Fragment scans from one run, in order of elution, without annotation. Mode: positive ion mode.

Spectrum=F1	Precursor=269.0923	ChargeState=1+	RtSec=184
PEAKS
mz=101.084 int=4
mz=108.028 int=6
mz=108.067 int=9
mz=111.080 int=4
mz=116.942 int=9
mz=117.107 int=4
mz=122.079 int=4
mz=124.019 int=7
mz=130.956 int=5
mz=134.998 int=4
mz=136.009 int=17
mz=136.055 int=13
mz=137.023 int=6
mz=138.024 int=8
mz=141.099 int=5
mz=144.919 int=17
mz=148.058 int=7
mz=150.077 int=6
mz=152.026 int=4
mz=154.067 int=9
mz=160.913 int=100
mz=162.931 int=5
mz=163.010 int=4
mz=165.083 int=9
mz=168.019 int=7
mz=177.085 int=5
mz=178.067 int=4
mz=183.057 int=13
mz=188.907 int=20
mz=189.897 int=4
mz=189.965 int=7
mz=191.064 int=6
mz=193.079 int=4
mz=194.917 int=9
mz=195.019 int=8
mz=204.904 int=10

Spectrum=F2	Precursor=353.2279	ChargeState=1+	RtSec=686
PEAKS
mz=103.979 int=64
mz=105.069 int=53
mz=107.047 int=39
mz=109.061 int=78
mz=110.973 int=40
mz=111.089 int=53
mz=114.088 int=94
mz=116.053 int=49
mz=119.054 int=39
mz=119.082 int=100
mz=123.081 int=63
mz=124.083 int=74
mz=126.090 int=52
mz=126.125 int=60
mz=137.107 int=78
mz=143.052 int=41
mz=149.093 int=63
mz=151.041 int=77
mz=151.056 int=100
mz=153.067 int=49
mz=178.974 int=40
mz=179.087 int=69
mz=179.149 int=40
mz=182.072 int=67
mz=183.083 int=54
mz=195.086 int=46
mz=207.091 int=62
mz=208.144 int=41
mz=209.108 int=61
mz=219.175 int=46
mz=237.089 int=77
mz=279.048 int=38
mz=302.130 int=38
mz=309.028 int=65
mz=317.168 int=95
mz=323.123 int=50

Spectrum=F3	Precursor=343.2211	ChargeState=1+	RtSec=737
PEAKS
mz=104.048 int=17
mz=105.072 int=26
mz=108.086 int=32
mz=112.047 int=18
mz=118.039 int=78
mz=123.079 int=38
mz=125.027 int=28
mz=130.064 int=35
mz=131.083 int=100
mz=133.099 int=49
mz=135.083 int=18
mz=139.075 int=21
mz=139.879 int=26
mz=144.924 int=22
mz=146.042 int=21
mz=154.025 int=28
mz=159.042 int=26
mz=173.033 int=18
mz=178.083 int=34
mz=189.088 int=45
mz=194.077 int=29
mz=194.098 int=27
mz=198.110 int=33
mz=206.062 int=39
mz=209.058 int=21
mz=213.161 int=19
mz=214.052 int=19
mz=225.086 int=33
mz=234.087 int=23
mz=239.067 int=38
mz=255.024 int=30
mz=281.038 int=37
mz=283.056 int=21
mz=286.121 int=39
mz=297.066 int=19
mz=313.126 int=29

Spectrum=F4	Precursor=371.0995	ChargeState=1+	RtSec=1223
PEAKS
mz=110.143 int=5
mz=111.083 int=17
mz=120.049 int=23
mz=126.058 int=21
mz=133.013 int=5
mz=135.117 int=31
mz=146.085 int=15
mz=149.129 int=31
mz=176.145 int=14
mz=207.000 int=7
mz=208.120 int=42
mz=222.928 int=23
mz=222.948 int=7
mz=248.985 int=90
mz=249.046 int=3
mz=250.245 int=7
mz=250.895 int=4
mz=250.968 int=74
mz=251.961 int=38
mz=252.954 int=5
mz=265.018 int=70
mz=265.761 int=6
mz=266.994 int=100
mz=268.976 int=4
mz=281.046 int=20
mz=282.043 int=14
mz=296.107 int=6
mz=297.107 int=13
mz=310.244 int=3
mz=310.309 int=24
mz=334.205 int=3

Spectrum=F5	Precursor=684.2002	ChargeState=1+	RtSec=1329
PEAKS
mz=119.084 int=4
mz=120.088 int=2
mz=147.064 int=51
mz=148.064 int=2
mz=149.043 int=1
mz=207.031 int=41
mz=208.033 int=2
mz=221.083 int=50
mz=222.081 int=1
mz=223.064 int=5
mz=266.998 int=31
mz=281.049 int=23
mz=295.101 int=1
mz=324.983 int=7
mz=326.957 int=3
mz=341.016 int=100
mz=342.015 int=3
mz=355.067 int=23
mz=356.073 int=2
mz=400.982 int=14
mz=401.988 int=1
mz=415.031 int=2
mz=429.087 int=5
mz=475.000 int=2

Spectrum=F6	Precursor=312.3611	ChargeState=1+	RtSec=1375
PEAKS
mz=100.072 int=13
mz=100.108 int=1
mz=118.091 int=1
mz=135.110 int=1
mz=143.070 int=4
mz=146.974 int=1
mz=156.083 int=4
mz=160.083 int=4
mz=167.063 int=8
mz=175.072 int=2
mz=180.100 int=11
mz=180.139 int=1
mz=183.898 int=1
mz=213.091 int=7
mz=213.119 int=1
mz=214.940 int=1
mz=222.093 int=4
mz=225.071 int=3
mz=230.064 int=3
mz=234.093 int=1
mz=246.237 int=1
mz=257.100 int=8
mz=277.990 int=1
mz=291.260 int=1
mz=304.220 int=1
mz=312.361 int=100

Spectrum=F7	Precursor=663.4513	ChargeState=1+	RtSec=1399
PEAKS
mz=327.075 int=3
mz=363.169 int=1
mz=383.138 int=14
mz=439.201 int=49
mz=440.204 int=2
mz=495.263 int=100
mz=496.266 int=4
mz=551.325 int=16
mz=607.386 int=2

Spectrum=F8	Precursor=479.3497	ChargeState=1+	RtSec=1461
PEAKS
mz=107.083 int=18
mz=109.100 int=14
mz=121.098 int=9
mz=131.081 int=10
mz=133.027 int=27
mz=147.041 int=17
mz=159.040 int=16
mz=167.083 int=13
mz=169.063 int=14
mz=173.057 int=27
mz=187.075 int=29
mz=191.081 int=12
mz=194.074 int=27
mz=195.077 int=22
mz=197.059 int=23
mz=205.098 int=12
mz=207.079 int=11
mz=208.087 int=30
mz=209.057 int=39
mz=209.093 int=37
mz=210.069 int=12
mz=211.075 int=24
mz=215.087 int=11
mz=219.078 int=15
mz=221.064 int=10
mz=223.073 int=100
mz=223.107 int=50
mz=224.083 int=15
mz=225.089 int=94
mz=233.094 int=21
mz=236.081 int=22
mz=237.089 int=50
mz=237.125 int=10
mz=239.109 int=13
mz=247.106 int=10
mz=251.105 int=92

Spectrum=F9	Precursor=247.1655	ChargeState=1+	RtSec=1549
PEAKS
mz=100.075 int=13
mz=104.047 int=7
mz=107.059 int=46
mz=107.104 int=1
mz=118.061 int=2
mz=121.077 int=5
mz=124.086 int=100
mz=124.161 int=3
mz=125.874 int=7
mz=128.868 int=6
mz=131.057 int=17
mz=134.072 int=7
mz=143.061 int=8
mz=147.079 int=9
mz=148.088 int=15
mz=151.143 int=1
mz=153.059 int=8
mz=181.819 int=3
mz=188.040 int=2
mz=200.062 int=2
mz=204.073 int=2
mz=210.098 int=1
mz=220.072 int=3
mz=227.087 int=2

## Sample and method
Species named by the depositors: Environmental
Acquired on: Agilent 6545 LC/Q-TOF
Run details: treatment: Exemestane; medium: GAM medium
Study: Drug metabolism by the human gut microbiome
